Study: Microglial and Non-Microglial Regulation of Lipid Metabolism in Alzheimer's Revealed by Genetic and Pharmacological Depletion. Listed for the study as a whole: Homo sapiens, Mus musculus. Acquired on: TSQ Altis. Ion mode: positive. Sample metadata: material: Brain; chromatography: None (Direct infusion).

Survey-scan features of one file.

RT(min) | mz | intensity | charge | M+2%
5.90 | 847.8 | 1.8e5 | - | -
5.91 | 673.7 | 2.6e5 | - | -
5.91 | 621.4 | 2.6e5 | - | -
5.91 | 731.7 | 2.6e5 | - | -
5.91 | 644.9 | 2.6e5 | - | -
5.91 | 935.9 | 2.2e5 | - | -
5.91 | 633.9 | 1.6e5 | - | -
5.93 | 728.2 | 2.8e5 | - | -
5.93 | 895.7 | 2.6e5 | - | -
5.93 | 635.5 | 2.5e5 | - | -
5.93 | 653.9 | 2.4e5 | - | -
5.94 | 608.3 | 2.9e5 | - | -
5.94 | 630.5 | 2.5e5 | - | -
5.94 | 717.8 | 2.4e5 | - | -
5.94 | 994.6 | 2.0e5 | - | -
5.95 | 991.5 | 2.4e5 | - | -
5.95 | 978.8 | 2.3e5 | - | -
5.95 | 995.8 | 2.2e5 | - | -
5.95 | 998.9 | 1.9e5 | - | -
5.95 | 893.1 | 1.9e5 | - | -
5.97 | 961.2 | 2.6e5 | - | -
5.97 | 668.1 | 2.2e5 | - | -
5.97 | 691.0 | 2.1e5 | - | -
5.97 | 975.2 | 2.0e5 | - | -
5.97 | 920.0 | 1.9e5 | - | -
5.98 | 729.8 | 2.7e5 | - | -
5.98 | 928.3 | 2.0e5 | - | -
5.99 | 622.3 | 2.8e5 | - | -
5.99 | 690.5 | 2.7e5 | - | -
5.99 | 869.2 | 2.4e5 | - | -
6.01 | 745.5 | 2.8e5 | - | -
6.01 | 708.8 | 2.8e5 | - | -
6.01 | 730.1 | 2.6e5 | - | -
6.01 | 979.3 | 2.1e5 | - | -
6.01 | 719.1 | 2.0e5 | - | -
6.01 | 950.2 | 2.0e5 | - | -
6.02 | 905.5 | 2.8e5 | - | -
6.02 | 727.7 | 2.8e5 | - | -
6.02 | 831.8 | 2.7e5 | - | -
6.02 | 743.3 | 2.6e5 | - | -
